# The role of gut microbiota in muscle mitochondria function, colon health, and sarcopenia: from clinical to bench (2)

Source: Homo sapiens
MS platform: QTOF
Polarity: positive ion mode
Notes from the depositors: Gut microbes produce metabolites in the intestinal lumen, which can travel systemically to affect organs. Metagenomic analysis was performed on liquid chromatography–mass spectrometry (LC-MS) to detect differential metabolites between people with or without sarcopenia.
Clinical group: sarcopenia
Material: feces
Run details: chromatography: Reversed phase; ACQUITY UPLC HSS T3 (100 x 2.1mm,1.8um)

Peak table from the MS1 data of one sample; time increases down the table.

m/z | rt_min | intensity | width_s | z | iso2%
925.013 | 0.15 | 2.8e2 | 6 | - | -
694.139 | 0.28 | 2.8e2 | 7 | - | -
925.013 | 0.33 | 2.7e2 | 9 | - | -
925.012 | 0.52 | 3.1e2 | 8 | - | -
130.159 | 0.53 | 3.6e2 | 17 | - | -
704.938 | 0.69 | 7.5e2 | 2 | - | -
622.935 | 0.69 | 7.0e2 | 2 | - | -
542.932 | 0.69 | 6.7e2 | 2 | - | -
207.050 | 0.69 | 6.1e2 | 4 | - | -
319.894 | 0.69 | 3.9e2 | 2 | - | -
530.980 | 0.70 | 7.6e2 | 2 | - | -
628.956 | 0.70 | 7.4e2 | 2 | - | -
720.911 | 0.70 | 6.6e2 | 2 | - | -
638.909 | 0.70 | 5.6e2 | 2 | - | -
384.948 | 0.70 | 4.6e2 | 2 | - | -
580.900 | 0.71 | 8.6e2 | 2 | - | -
556.908 | 0.71 | 8.5e2 | 2 | - | -
220.942 | 0.71 | 8.4e2 | 3 | - | -
742.905 | 0.71 | 8.3e2 | 2 | - | -
482.923 | 0.71 | 8.2e2 | 2 | - | -
676.877 | 0.71 | 7.9e2 | 2 | - | -
564.926 | 0.71 | 7.7e2 | 2 | - | -
498.897 | 0.71 | 7.6e2 | 2 | - | -
400.922 | 0.71 | 6.6e2 | 2 | - | -
236.916 | 0.71 | 6.2e2 | 2 | - | -
596.874 | 0.71 | 5.8e2 | 2 | - | -
474.905 | 0.71 | 3.9e2 | 2 | - | -
512.873 | 0.71 | 8.7e2 | 2 | - | -
302.243 | 0.73 | 6.0e2 | 6 | - | -
223.045 | 0.73 | 4.7e2 | 4 | - | -
201.934 | 0.74 | 6.4e2 | 4 | - | -
210.893 | 0.74 | 6.2e2 | 2 | - | -
82.998 | 0.75 | 7.1e2 | 2 | - | -
292.875 | 0.76 | 3.6e2 | 3 | - | -
556.907 | 0.79 | 4.4e2 | 2 | - | -
458.931 | 0.79 | 4.1e2 | 2 | - | -
318.918 | 0.80 | 8.5e2 | 2 | - | -
464.951 | 0.80 | 6.8e2 | 2 | - | -
540.934 | 0.80 | 4.8e2 | 2 | - | -
236.916 | 0.80 | 4.7e2 | 2 | - | -
302.944 | 0.80 | 4.6e2 | 2 | - | -
280.950 | 0.80 | 4.3e2 | 3 | - | -
360.954 | 0.81 | 7.6e2 | 3 | - | -
125.000 | 0.81 | 6.1e2 | 3 | - | -
268.231 | 0.81 | 5.8e2 | 2 | - | -
107.127 | 0.81 | 8.1e2 | 2 | - | -
120.966 | 0.81 | 4.8e2 | 3 | - | -
104.993 | 0.82 | 9.0e2 | 2 | - | -
176.010 | 0.82 | 8.1e2 | 2 | - | -
117.055 | 0.83 | 5.3e2 | 2 | - | -
124.040 | 0.84 | 9.1e2 | 2 | - | -
116.071 | 0.84 | 8.6e2 | 2 | - | -
84.045 | 0.84 | 7.3e2 | 3 | - | -
114.092 | 0.84 | 4.3e2 | 2 | - | -
157.133 | 0.85 | 8.6e2 | 2 | - | -
215.139 | 0.86 | 8.7e2 | 2 | - | -
189.160 | 0.86 | 6.8e2 | 2 | - | -
290.997 | 0.87 | 3.1e2 | 4 | - | -
112.112 | 0.88 | 8.0e2 | 4 | - | -
292.995 | 0.88 | 4.4e2 | 7 | - | -
240.987 | 0.89 | 8.2e2 | 2 | - | -
262.980 | 0.89 | 7.7e2 | 3 | - | -
117.022 | 0.89 | 7.6e2 | 4 | - | -
416.979 | 0.89 | 7.6e2 | 2 | - | -
322.989 | 0.89 | 7.0e2 | 2 | - | -
278.954 | 0.89 | 6.9e2 | 3 | - | -
225.010 | 0.89 | 6.9e2 | 2 | - | -
307.012 | 0.89 | 6.8e2 | 2 | - | -
247.004 | 0.89 | 5.5e2 | 3 | - | -
317.040 | 0.89 | 4.8e2 | 4 | - | -
387.024 | 0.89 | 4.3e2 | 2 | - | -
244.016 | 0.89 | 3.6e2 | 3 | - | -
194.962 | 0.90 | 8.2e2 | 13 | - | -
122.002 | 0.90 | 7.7e2 | 6 | - | -
333.017 | 0.90 | 7.4e2 | 6 | - | -
334.978 | 0.90 | 7.2e2 | 3 | - | -
205.191 | 0.90 | 6.9e2 | 3 | - | -
214.981 | 0.90 | 6.5e2 | 7 | - | -
412.992 | 0.90 | 6.1e2 | 2 | - | -
274.967 | 0.90 | 5.2e2 | 4 | - | -
130.513 | 0.90 | 4.7e2 | 6 | - | -
216.978 | 0.90 | 4.6e2 | 5 | - | -
296.946 | 0.90 | 4.5e2 | 8 | - | -
75.481 | 0.90 | 3.4e2 | 3 | - | -
117.102 | 0.90 | 6.3e2 | 3 | - | -
130.123 | 0.90 | 6.0e2 | 3 | - | -
73.975 | 0.90 | 5.7e2 | 5 | - | -
338.967 | 0.90 | 4.3e2 | 2 | - | -
102.999 | 0.90 | 4.0e2 | 7 | - | -
99.012 | 0.90 | 3.4e2 | 3 | - | -
196.957 | 0.91 | 4.4e2 | 11 | - | -
102.970 | 0.91 | 4.0e2 | 5 | - | -
185.164 | 0.92 | 3.8e2 | 2 | - | -
169.098 | 0.93 | 5.0e2 | 2 | - | -
198.967 | 0.93 | 4.3e2 | 5 | - | -
278.978 | 0.93 | 3.9e2 | 5 | - | -
351.976 | 0.94 | 9.5e2 | 9 | - | -
230.959 | 0.94 | 5.2e2 | 14 | - | -
152.071 | 0.94 | 5.0e2 | 2 | - | -
137.045 | 0.94 | 4.2e2 | 8 | - | -
306.974 | 0.95 | 4.1e2 | 6 | - | -
166.135 | 0.95 | 3.9e2 | 3 | - | -
308.973 | 0.95 | 3.5e2 | 11 | - | -
272.975 | 0.95 | 3.1e2 | 8 | - | -
138.000 | 0.95 | 8.4e2 | 12 | - | -
65.994 | 0.95 | 6.8e2 | 14 | - | -
243.997 | 0.95 | 3.1e2 | 4 | - | -
255.097 | 0.96 | 9.4e2 | 2 | - | -
148.133 | 0.96 | 5.9e2 | 2 | - | -
116.107 | 0.96 | 5.5e2 | 2 | - | -
162.058 | 0.96 | 4.6e2 | 3 | - | -
335.991 | 0.96 | 3.4e2 | 4 | - | -
87.044 | 0.97 | 9.3e2 | 6 | - | -
214.945 | 0.97 | 9.2e2 | 8 | - | -
51.477 | 0.97 | 7.5e2 | 18 | - | -
98.497 | 0.97 | 6.7e2 | 12 | - | -
270.976 | 0.97 | 6.0e2 | 9 | - | -
84.045 | 0.97 | 3.6e2 | 9 | - | -
62.991 | 0.97 | 3.3e2 | 10 | - | -
218.102 | 0.98 | 5.7e2 | 2 | - | -
62.019 | 0.98 | 4.3e2 | 9 | - | -
223.021 | 0.98 | 3.9e2 | 6 | - | -
148.972 | 0.98 | 3.0e2 | 4 | - | -
55.055 | 0.99 | 5.9e2 | 4 | - | -
83.050 | 0.99 | 4.0e2 | 3 | - | -
134.920 | 0.99 | 3.4e2 | 5 | - | -
50.973 | 0.99 | 3.1e2 | 4 | - | -
112.087 | 1.00 | 5.4e2 | 2 | - | -
78.014 | 1.00 | 5.4e2 | 8 | - | -
289.932 | 1.00 | 4.8e2 | 7 | - | -
249.979 | 1.00 | 4.8e2 | 7 | - | -
255.964 | 1.00 | 3.4e2 | 8 | - | -
190.967 | 1.00 | 2.5e2 | 5 | - | -
150.951 | 1.00 | 6.8e2 | 11 | - | -
122.072 | 1.00 | 5.7e2 | 4 | - | -
91.481 | 1.00 | 3.8e2 | 11 | - | -
367.952 | 1.00 | 3.8e2 | 8 | - | -
116.070 | 1.00 | 3.1e2 | 3 | - | -
287.978 | 1.00 | 2.7e2 | 7 | - | -
117.055 | 1.01 | 7.9e2 | 2 | - | -
137.503 | 1.01 | 5.2e2 | 10 | - | -
98.470 | 1.01 | 4.4e2 | 7 | - | -
99.991 | 1.02 | 4.6e2 | 6 | - | -
267.111 | 1.02 | 2.8e2 | 2 | - | -
149.107 | 1.03 | 5.7e2 | 2 | - | -
128.107 | 1.05 | 6.4e2 | 4 | - | -
182.129 | 1.07 | 4.6e2 | 3 | - | -
260.197 | 1.07 | 4.5e2 | 6 | - | -
187.181 | 1.08 | 9.3e2 | 3 | - | -
112.087 | 1.08 | 5.0e2 | 5 | - | -
114.091 | 1.10 | 7.0e2 | 5 | - | -
213.159 | 1.10 | 3.4e2 | 2 | - | -
335.991 | 1.10 | 3.7e2 | 3 | - | -
227.930 | 1.11 | 5.6e2 | 4 | - | -
118.086 | 1.11 | 5.4e2 | 6 | - | -
152.057 | 1.12 | 8.5e2 | 2 | - | -
91.055 | 1.12 | 7.2e2 | 3 | - | -
80.050 | 1.12 | 6.7e2 | 2 | - | -
332.181 | 1.12 | 6.5e2 | 2 | - | -
112.050 | 1.12 | 6.0e2 | 4 | - | -
152.071 | 1.12 | 4.0e2 | 3 | - | -
94.041 | 1.12 | 4.0e2 | 9 | - | -
69.070 | 1.13 | 9.4e2 | 3 | - | -
288.194 | 1.13 | 7.9e2 | 4 | - | -
170.081 | 1.13 | 7.5e2 | 4 | - | -
120.012 | 1.13 | 7.0e2 | 2 | - | -
212.053 | 1.13 | 6.2e2 | 3 | - | -
256.118 | 1.13 | 6.1e2 | 2 | - | -
119.049 | 1.13 | 5.3e2 | 2 | - | -
246.181 | 1.13 | 4.8e2 | 3 | - | -
102.055 | 1.13 | 4.7e2 | 4 | - | -
212.091 | 1.13 | 4.2e2 | 2 | - | -
203.140 | 1.13 | 4.1e2 | 4 | - | -
269.160 | 1.13 | 3.1e2 | 2 | - | -
227.139 | 1.14 | 8.3e2 | 3 | - | -
145.133 | 1.14 | 7.7e2 | 3 | - | -
130.050 | 1.14 | 7.6e2 | 3 | - | -
224.128 | 1.14 | 6.5e2 | 4 | - | -
330.155 | 1.14 | 3.9e2 | 2 | - | -
84.045 | 1.15 | 7.5e2 | 4 | - | -
123.055 | 1.15 | 2.6e2 | 2 | - | -
178.986 | 1.16 | 5.8e2 | 15 | - | -
240.087 | 1.16 | 4.5e2 | 3 | - | -
88.009 | 1.16 | 3.6e2 | 4 | - | -
158.082 | 1.16 | 2.7e2 | 3 | - | -
247.129 | 1.17 | 5.4e2 | 4 | - | -
95.029 | 1.17 | 5.3e2 | 2 | - | -
148.060 | 1.17 | 4.8e2 | 13 | - | -
98.962 | 1.17 | 4.2e2 | 4 | - | -
258.991 | 1.17 | 3.2e2 | 3 | - | -
172.108 | 1.17 | 3.0e2 | 2 | - | -
77.039 | 1.18 | 8.0e2 | 3 | - | -
167.056 | 1.18 | 4.2e2 | 2 | - | -
91.015 | 1.18 | 3.0e2 | 3 | - | -
289.937 | 1.18 | 2.4e2 | 2 | - | -
268.027 | 1.19 | 4.2e2 | 3 | - | -
163.010 | 1.20 | 3.4e2 | 6 | - | -
327.122 | 1.22 | 3.4e2 | 2 | - | -
267.110 | 1.23 | 6.8e2 | 4 | - | -
167.023 | 1.23 | 5.3e2 | 4 | - | -
114.056 | 1.23 | 5.0e2 | 8 | - | -
584.162 | 1.23 | 3.7e2 | 2 | - | -
188.980 | 1.23 | 3.6e2 | 2 | - | -
283.057 | 1.24 | 7.4e2 | 3 | - | -
202.033 | 1.24 | 6.5e2 | 3 | - | -
156.980 | 1.24 | 6.1e2 | 5 | - | -
186.055 | 1.24 | 5.5e2 | 3 | - | -
314.005 | 1.24 | 4.4e2 | 3 | - | -
261.144 | 1.24 | 4.2e2 | 7 | - | -
219.049 | 1.24 | 3.6e2 | 3 | - | -
221.027 | 1.25 | 7.2e2 | 4 | - | -
113.994 | 1.25 | 6.5e2 | 4 | - | -
96.081 | 1.25 | 3.6e2 | 5 | - | -
205.050 | 1.25 | 3.5e2 | 4 | - | -
178.090 | 1.26 | 8.8e2 | 4 | - | -
243.010 | 1.26 | 3.2e2 | 2 | - | -
217.155 | 1.27 | 5.0e2 | 4 | - | -
87.044 | 1.27 | 4.0e2 | 12 | - | -
118.921 | 1.27 | 2.8e2 | 4 | - | -
251.075 | 1.28 | 7.8e2 | 3 | - | -
267.057 | 1.28 | 7.4e2 | 3 | - | -
161.137 | 1.28 | 4.0e2 | 17 | - | -
173.066 | 1.29 | 9.4e2 | 3 | - | -
204.008 | 1.29 | 6.9e2 | 3 | - | -
73.066 | 1.29 | 4.5e2 | 2 | - | -
159.030 | 1.29 | 3.5e2 | 4 | - | -
155.003 | 1.29 | 3.5e2 | 2 | - | -
192.018 | 1.30 | 6.3e2 | 3 | - | -
230.186 | 1.30 | 5.7e2 | 22 | - | -
82.015 | 1.30 | 4.3e2 | 3 | - | -
68.995 | 1.30 | 3.3e2 | 6 | - | -
246.018 | 1.30 | 2.9e2 | 3 | - | -
132.113 | 1.30 | 3.8e2 | 8 | - | -
294.154 | 1.30 | 3.8e2 | 5 | - | -
74.061 | 1.31 | 5.7e2 | 4 | - | -
284.099 | 1.32 | 5.2e2 | 3 | - | -
212.092 | 1.32 | 5.0e2 | 7 | - | -
255.964 | 1.32 | 2.8e2 | 6 | - | -
144.102 | 1.34 | 5.8e2 | 14 | - | -
188.175 | 1.34 | 4.1e2 | 12 | - | -
118.921 | 1.34 | 3.4e2 | 5 | - | -
182.079 | 1.36 | 5.6e2 | 4 | - | -
142.123 | 1.37 | 5.4e2 | 6 | - | -
258.992 | 1.37 | 4.0e2 | 14 | - | -
141.005 | 1.37 | 2.9e2 | 5 | - | -
104.108 | 1.38 | 5.0e2 | 25 | - | -
229.118 | 1.38 | 4.7e2 | 4 | - | -
141.066 | 1.39 | 4.3e2 | 10 | - | -
187.155 | 1.39 | 3.5e2 | 4 | - | -
153.980 | 1.39 | 3.0e2 | 3 | - | -
181.026 | 1.40 | 3.6e2 | 3 | - | -
334.978 | 1.40 | 2.7e2 | 6 | - | -
124.039 | 1.40 | 4.9e2 | 3 | - | -
80.050 | 1.40 | 3.4e2 | 3 | - | -
150.055 | 1.40 | 3.3e2 | 4 | - | -
210.076 | 1.41 | 7.6e2 | 5 | - | -
182.092 | 1.41 | 5.1e2 | 3 | - | -
267.097 | 1.41 | 3.3e2 | 4 | - | -
168.064 | 1.42 | 4.6e2 | 4 | - | -
190.988 | 1.44 | 3.4e2 | 4 | - | -
211.917 | 1.46 | 3.5e2 | 14 | - | -
173.079 | 1.47 | 5.6e2 | 3 | - | -
105.045 | 1.48 | 6.3e2 | 9 | - | -
182.067 | 1.50 | 6.1e2 | 6 | - | -
125.026 | 1.50 | 5.8e2 | 80 | - | -
133.928 | 1.50 | 3.5e2 | 18 | - | -
70.943 | 1.50 | 3.2e2 | 10 | - | -
118.921 | 1.50 | 3.2e2 | 10 | - | -
218.924 | 1.50 | 3.0e2 | 3 | - | -
158.118 | 1.51 | 4.4e2 | 5 | - | -
187.086 | 1.51 | 3.4e2 | 3 | - | -
126.022 | 1.52 | 5.0e2 | 68 | - | -
287.972 | 1.53 | 4.5e2 | 4 | - | -
174.051 | 1.53 | 2.9e2 | 2 | - | -
205.969 | 1.54 | 7.8e2 | 5 | - | -
283.983 | 1.54 | 4.5e2 | 3 | - | -
159.032 | 1.54 | 3.0e2 | 7 | - | -
246.995 | 1.54 | 5.5e2 | 5 | - | -
84.045 | 1.54 | 2.7e2 | 4 | - | -
196.952 | 1.55 | 5.3e2 | 32 | - | -
302.206 | 1.55 | 5.3e2 | 6 | - | -
158.020 | 1.55 | 3.6e2 | 4 | - | -
153.041 | 1.56 | 4.6e2 | 4 | - | -
168.983 | 1.56 | 2.7e2 | 6 | - | -
74.932 | 1.57 | 3.5e2 | 10 | - | -
100.974 | 1.57 | 2.8e2 | 5 | - | -
219.134 | 1.58 | 8.5e2 | 7 | - | -
245.161 | 1.58 | 7.5e2 | 5 | - | -
126.999 | 1.58 | 3.9e2 | 19 | - | -
123.055 | 1.58 | 3.1e2 | 6 | - | -
184.060 | 1.59 | 5.3e2 | 8 | - | -
186.035 | 1.59 | 3.1e2 | 6 | - | -
183.051 | 1.60 | 5.3e2 | 4 | - | -
166.123 | 1.60 | 4.2e2 | 3 | - | -
70.943 | 1.60 | 3.9e2 | 24 | - | -
163.086 | 1.60 | 3.9e2 | 3 | - | -
167.056 | 1.60 | 3.6e2 | 4 | - | -
78.023 | 1.60 | 3.4e2 | 10 | - | -
267.134 | 1.60 | 2.9e2 | 4 | - | -
96.962 | 1.61 | 6.1e2 | 45 | - | -
87.044 | 1.61 | 3.1e2 | 3 | - | -
131.930 | 1.62 | 8.9e2 | 69 | - | -
143.019 | 1.62 | 5.8e2 | 63 | - | -
191.022 | 1.62 | 5.0e2 | 101 | - | -
111.984 | 1.62 | 4.6e2 | 58 | - | -
190.107 | 1.62 | 4.2e2 | 7 | - | -
141.005 | 1.62 | 4.1e2 | 11 | - | -
180.101 | 1.64 | 8.8e2 | 6 | - | -
100.944 | 1.64 | 5.1e2 | 48 | - | -
190.988 | 1.64 | 4.8e2 | 46 | - | -
132.958 | 1.64 | 4.7e2 | 72 | - | -
115.953 | 1.64 | 4.1e2 | 50 | - | -
211.917 | 1.64 | 2.4e2 | 5 | - | -
199.108 | 1.64 | 6.1e2 | 4 | - | -
289.939 | 1.64 | 5.8e2 | 80 | - | -
237.159 | 1.64 | 4.0e2 | 4 | - | -
84.045 | 1.64 | 3.5e2 | 7 | - | -
154.978 | 1.64 | 2.8e2 | 6 | - | -
158.937 | 1.65 | 6.0e2 | 68 | - | -
128.951 | 1.65 | 3.8e2 | 25 | - | -
128.071 | 1.65 | 3.8e2 | 5 | - | -
212.992 | 1.65 | 3.5e2 | 3 | - | -
272.937 | 1.65 | 3.2e2 | 10 | - | -
145.008 | 1.66 | 7.2e2 | 60 | - | -
142.953 | 1.66 | 5.2e2 | 63 | - | -
86.061 | 1.66 | 3.9e2 | 17 | - | -
113.964 | 1.67 | 8.0e2 | 76 | - | -
112.953 | 1.67 | 7.4e2 | 50 | - | -
246.144 | 1.67 | 5.5e2 | 11 | - | -
107.967 | 1.67 | 4.0e2 | 17 | - | -
318.154 | 1.68 | 5.6e2 | 6 | - | -
153.979 | 1.69 | 5.2e2 | 71 | - | -
108.962 | 1.69 | 3.4e2 | 12 | - | -
182.081 | 1.69 | 5.9e2 | 5 | - | -
130.087 | 1.69 | 4.7e2 | 6 | - | -
200.022 | 1.69 | 4.5e2 | 14 | - | -
171.981 | 1.70 | 6.4e2 | 13 | - | -
118.921 | 1.70 | 3.2e2 | 3 | - | -
157.974 | 1.71 | 8.2e2 | 61 | - | -
119.035 | 1.71 | 7.0e2 | 4 | - | -
94.041 | 1.71 | 4.1e2 | 35 | - | -
245.982 | 1.72 | 7.5e2 | 4 | - | -
152.986 | 1.72 | 6.4e2 | 5 | - | -
158.020 | 1.72 | 4.6e2 | 13 | - | -
87.044 | 1.72 | 3.1e2 | 3 | - | -
209.079 | 1.72 | 2.7e2 | 3 | - | -
239.021 | 1.73 | 5.1e2 | 4 | - | -
215.060 | 1.73 | 3.8e2 | 2 | - | -
166.072 | 1.73 | 3.7e2 | 5 | - | -
212.991 | 1.73 | 3.1e2 | 4 | - | -
177.013 | 1.73 | 2.8e2 | 2 | - | -
163.034 | 1.74 | 7.8e2 | 4 | - | -
261.101 | 1.74 | 7.3e2 | 3 | - | -
187.083 | 1.74 | 4.9e2 | 5 | - | -
206.033 | 1.74 | 4.6e2 | 3 | - | -
55.055 | 1.74 | 4.3e2 | 3 | - | -
213.992 | 1.74 | 4.3e2 | 3 | - | -
235.031 | 1.74 | 4.2e2 | 3 | - | -
69.070 | 1.74 | 3.6e2 | 2 | - | -
144.102 | 1.74 | 3.1e2 | 4 | - | -
113.060 | 1.74 | 2.3e2 | 3 | - | -
56.966 | 1.74 | 9.0e2 | 5 | - | -
275.079 | 1.74 | 8.5e2 | 3 | - | -
217.191 | 1.74 | 6.2e2 | 5 | - | -
290.044 | 1.74 | 6.2e2 | 3 | - | -
198.043 | 1.74 | 6.0e2 | 4 | - | -
114.067 | 1.74 | 4.4e2 | 3 | - | -
182.066 | 1.74 | 4.2e2 | 3 | - | -
200.019 | 1.74 | 3.7e2 | 2 | - | -
139.007 | 1.75 | 5.3e2 | 4 | - | -
201.061 | 1.75 | 5.1e2 | 5 | - | -
189.992 | 1.75 | 4.6e2 | 53 | - | -
230.007 | 1.75 | 4.1e2 | 5 | - | -
215.139 | 1.75 | 3.5e2 | 14 | - | -
254.991 | 1.75 | 3.4e2 | 3 | - | -
159.970 | 1.76 | 3.1e2 | 18 | - | -
170.081 | 1.77 | 6.2e2 | 6 | - | -
174.964 | 1.78 | 8.9e2 | 51 | - | -
254.139 | 1.78 | 8.2e2 | 4 | - | -
114.092 | 1.78 | 8.0e2 | 4 | - | -
366.155 | 1.78 | 4.4e2 | 2 | - | -
191.081 | 1.78 | 3.6e2 | 6 | - | -
199.094 | 1.78 | 2.6e2 | 3 | - | -
116.070 | 1.79 | 6.2e2 | 48 | - | -
173.165 | 1.79 | 5.8e2 | 3 | - | -
61.527 | 1.79 | 4.2e2 | 19 | - | -
192.065 | 1.79 | 2.7e2 | 3 | - | -
197.079 | 1.79 | 2.7e2 | 7 | - | -
339.039 | 1.80 | 6.4e2 | 4 | - | -
350.170 | 1.80 | 6.1e2 | 4 | - | -
390.653 | 1.80 | 4.3e2 | 6 | - | -
248.076 | 1.80 | 3.7e2 | 2 | - | -
279.018 | 1.80 | 3.0e2 | 2 | - | -
267.028 | 1.81 | 8.8e2 | 3 | - | -
253.154 | 1.81 | 8.4e2 | 4 | - | -
188.068 | 1.81 | 4.6e2 | 3 | - | -
286.036 | 1.81 | 3.6e2 | 3 | - | -
280.026 | 1.81 | 3.6e2 | 2 | - | -
136.040 | 1.81 | 2.7e2 | 6 | - | -
210.050 | 1.82 | 6.9e2 | 3 | - | -
